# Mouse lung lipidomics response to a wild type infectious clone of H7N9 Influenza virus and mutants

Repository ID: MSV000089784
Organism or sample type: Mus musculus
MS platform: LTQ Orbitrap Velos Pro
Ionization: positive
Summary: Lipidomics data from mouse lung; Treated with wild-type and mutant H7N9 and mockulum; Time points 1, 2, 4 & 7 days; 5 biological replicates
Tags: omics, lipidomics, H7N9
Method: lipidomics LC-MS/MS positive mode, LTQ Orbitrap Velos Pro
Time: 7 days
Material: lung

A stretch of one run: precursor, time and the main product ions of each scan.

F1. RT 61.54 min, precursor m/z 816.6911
Tall [>30%]: 184.0648 185.0355
Medium [10-30%]: 798.7708 186.0366 797.7668
Short [<10%]: 757.6525 675.7014 773.5522 187.0467 807.8284

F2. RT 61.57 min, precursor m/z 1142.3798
Tall [>30%]: 1124.0731
Medium [10-30%]: 1125.9999 1125.1091 1082.1309 1096.4547 1098.5397 1111.2097 539.3104 1107.0648 811.6761

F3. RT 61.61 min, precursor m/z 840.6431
Tall [>30%]: 655.6122 184.0369
Medium [10-30%]: 780.7258
Short [<10%]: 781.6761 656.6720 779.7532 810.8689 822.8673 699.7344 782.6436

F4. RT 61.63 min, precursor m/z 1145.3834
Tall [>30%]: 1127.0966 640.7544 1100.1349 1082.3043 1101.1758 658.6469 1129.3872
Medium [10-30%]: 1127.8995 518.3010 478.5769

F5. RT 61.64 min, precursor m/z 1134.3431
Tall [>30%]: 1134.3322 605.7672 606.6620 652.6659 1117.0734 647.7565
Medium [10-30%]: 1116.0638 629.6794 971.8497 1076.0052

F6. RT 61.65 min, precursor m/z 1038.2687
Tall [>30%]: 1022.0967 1021.0292
Medium [10-30%]: 389.3051 417.3585 775.1488 777.7046 965.7605 405.2664 415.4395 835.6544

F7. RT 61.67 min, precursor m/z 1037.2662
Tall [>30%]: 698.4806 459.2937 460.2798 1020.0486 697.4504
Medium [10-30%]: 731.3085 1018.6656 727.5321 1019.4392 1020.9233

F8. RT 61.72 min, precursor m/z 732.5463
Tall [>30%]: 591.5825 183.9794
Medium [10-30%]: 393.2657 394.2759 392.2395
Short [<10%]: 714.6449 365.2461 364.2008 366.3341 592.3698

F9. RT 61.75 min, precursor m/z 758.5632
Tall [>30%]: 617.6519 183.9876
Medium [10-30%]: 698.5282
Short [<10%]: 699.5292 503.2310 740.6776 392.2888 281.0079 421.4200 420.4021

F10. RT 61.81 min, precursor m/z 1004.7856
Tall [>30%]: 986.9894 941.8657 723.5385 923.8901
Medium [10-30%]: 402.2705 996.6461 952.5227 878.0320 850.0349 695.4969

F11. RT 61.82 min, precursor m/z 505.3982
Tall [>30%]: 487.3279 283.0030 281.0072 282.0449 460.2853
Medium [10-30%]: 416.8653 489.0725 488.3769 221.0698 447.4214

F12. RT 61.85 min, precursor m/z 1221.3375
Tall [>30%]: 1204.1118 920.2369 1205.1152 1032.8568 814.7328 788.7822 1186.8488 1162.5135 1161.6676 558.4806

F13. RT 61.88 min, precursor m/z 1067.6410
Tall [>30%]: 899.4564 843.3937 955.5188
Medium [10-30%]: 787.3298 1011.5804
Short [<10%]: 99.9396 731.2709

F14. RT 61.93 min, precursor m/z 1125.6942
Tall [>30%]: 1067.7744
Medium [10-30%]: 1108.0265 1049.7205 1107.1313 813.7163
Short [<10%]: 1089.9015 1064.9689 536.4369 1008.0780 1089.0739

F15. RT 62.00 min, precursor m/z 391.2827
Tall [>30%]: 279.0814 148.9676 113.0908
Medium [10-30%]: 166.9594 261.0894
Short [<10%]: 373.2618 294.2861 374.3042 331.2107 289.2253

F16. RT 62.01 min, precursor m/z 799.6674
Tall [>30%]: 184.0157
Medium [10-30%]: 658.6240 781.7390
Short [<10%]: 739.6598 740.6003 184.9781 756.5898 657.6886 755.7300 676.6049

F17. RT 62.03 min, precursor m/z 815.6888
Tall [>30%]: 184.0103
Medium [10-30%]: 184.9799 797.7346
Short [<10%]: 796.6859 185.9813 630.5676

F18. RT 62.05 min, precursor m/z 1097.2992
Tall [>30%]: 1040.8179 1079.0328 1080.0005 608.5132
Medium [10-30%]: 1041.7095 607.4533 1048.5952 1039.9910 1080.9481 499.2444

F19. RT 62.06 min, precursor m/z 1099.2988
Tall [>30%]: 1082.1823 578.0948 1023.8770
Medium [10-30%]: 1043.5594 952.2772 876.8914 492.4355 1025.2355 863.6877 745.7861

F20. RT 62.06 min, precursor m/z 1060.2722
Tall [>30%]: 447.2303 355.1014 357.0543 373.0792 433.2218 372.0956 371.1275 1041.9696 431.1438 343.0094

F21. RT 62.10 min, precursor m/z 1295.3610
Tall [>30%]: 1261.3779
Medium [10-30%]: 1260.1012 341.0813 429.1464 281.1226 430.0180 355.1071
Short [<10%]: 417.2469 447.1664 1244.9886

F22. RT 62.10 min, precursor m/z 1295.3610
Tall [>30%]: 1260.2965
Medium [10-30%]: 430.1835 429.3244 504.1089 355.1245
Short [<10%]: 341.0259 356.0950 446.4984 503.0167 890.4100

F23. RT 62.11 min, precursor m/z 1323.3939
Tall [>30%]: 1261.4161 355.1110 429.2116 503.1962 1260.3846 430.1636
Medium [10-30%]: 505.2210 504.1552 356.1729 431.2314

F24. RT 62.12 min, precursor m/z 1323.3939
Tall [>30%]: 1260.2722 429.1064 341.0629 355.1756 430.1387 281.0472
Medium [10-30%]: 356.1793 445.1170 415.2439 503.1652

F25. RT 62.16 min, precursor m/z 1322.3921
Tall [>30%]: 429.2229 1259.3060 355.0985 341.0940
Medium [10-30%]: 281.0542 503.1319 1243.3712 415.1453 632.7643
Short [<10%]: 1020.9808

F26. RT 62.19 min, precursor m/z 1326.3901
Tall [>30%]: 1263.4589 429.1217 505.1301 281.0928 355.3026 503.2241
Medium [10-30%]: 1262.2236 357.1694 282.0343 343.9901

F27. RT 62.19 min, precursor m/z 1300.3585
Tall [>30%]: 1265.3835
Medium [10-30%]: 355.7836
Short [<10%]: 430.0291 1081.1351 503.2446

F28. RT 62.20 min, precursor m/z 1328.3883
Tall [>30%]: 1264.8536 1265.4684 431.1423 433.2404 355.0944 432.2107 505.3634
Medium [10-30%]: 579.3903 434.1199 357.1768

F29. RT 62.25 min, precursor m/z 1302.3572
Tall [>30%]: 1302.3669
Short [<10%]: 1267.3317

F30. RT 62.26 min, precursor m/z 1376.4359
Tall [>30%]: 1358.2988 1334.7473 1003.3007
Medium [10-30%]: 1010.8154 1359.0526 1330.4810 1316.3264 1331.3264 1174.0009
Short [<10%]: 563.1052
